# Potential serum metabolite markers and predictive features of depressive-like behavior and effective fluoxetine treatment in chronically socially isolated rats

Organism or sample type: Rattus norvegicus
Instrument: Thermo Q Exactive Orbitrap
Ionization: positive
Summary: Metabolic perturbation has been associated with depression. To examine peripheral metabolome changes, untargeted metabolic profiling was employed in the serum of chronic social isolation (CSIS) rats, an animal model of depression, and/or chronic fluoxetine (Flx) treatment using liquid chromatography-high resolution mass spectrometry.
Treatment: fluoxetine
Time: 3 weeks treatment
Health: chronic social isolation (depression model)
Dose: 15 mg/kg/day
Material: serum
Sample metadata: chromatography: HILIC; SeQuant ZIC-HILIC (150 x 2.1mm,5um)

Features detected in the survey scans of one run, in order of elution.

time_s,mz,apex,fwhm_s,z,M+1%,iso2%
398,105.042,3.4e5,49,-,-,-
398,151.031,3.2e5,16,1,9,32
398,182.081,3.2e5,13,-,-,-
398,138.995,3.1e5,33,-,-,-
398,351.016,3.0e5,13,-,-,-
398,223.051,2.7e5,23,-,-,-
398,176.113,2.4e5,16,-,-,-
398,129.104,2.3e5,16,-,-,-
398,312.216,2.1e5,20,1,20,-
398,222.068,1.8e5,16,-,-,-
398,531.308,1.7e5,13,-,-,-
398,140.070,1.6e5,13,-,-,-
398,289.154,1.6e5,13,1,19,-
398,514.282,1.5e5,13,-,-,-
398,172.956,1.4e5,20,-,-,-
398,142.077,1.3e5,20,-,-,-
398,207.038,1.3e5,16,-,-,-
398,251.048,1.1e5,13,-,-,-
398,122.027,1.1e5,16,-,-,-
398,141.070,9.2e4,20,-,-,-
398,225.049,8.4e4,20,-,-,-
398,92.110,7.2e4,16,-,-,-
398,202.071,6.8e4,13,-,-,-
398,146.081,6.8e4,26,-,-,-
398,109.076,6.5e4,23,-,-,-
398,76.039,6.4e4,123,-,-,-
398,215.979,6.4e4,16,-,-,-
398,224.065,6.1e4,20,-,-,-
398,192.086,5.7e4,26,-,-,-
398,179.118,5.5e4,46,-,-,-
398,134.071,5.3e4,23,-,-,-
398,129.138,4.9e4,33,-,-,-
398,181.041,4.8e4,26,-,-,-
398,179.025,4.8e4,23,-,-,-
398,152.026,4.7e4,43,-,-,-
398,152.107,4.5e4,46,-,-,-
398,141.983,4.5e4,26,-,-,-
398,242.102,4.2e4,43,-,-,-
398,60.056,4.1e4,33,-,-,-
398,174.076,3.8e4,49,-,-,-
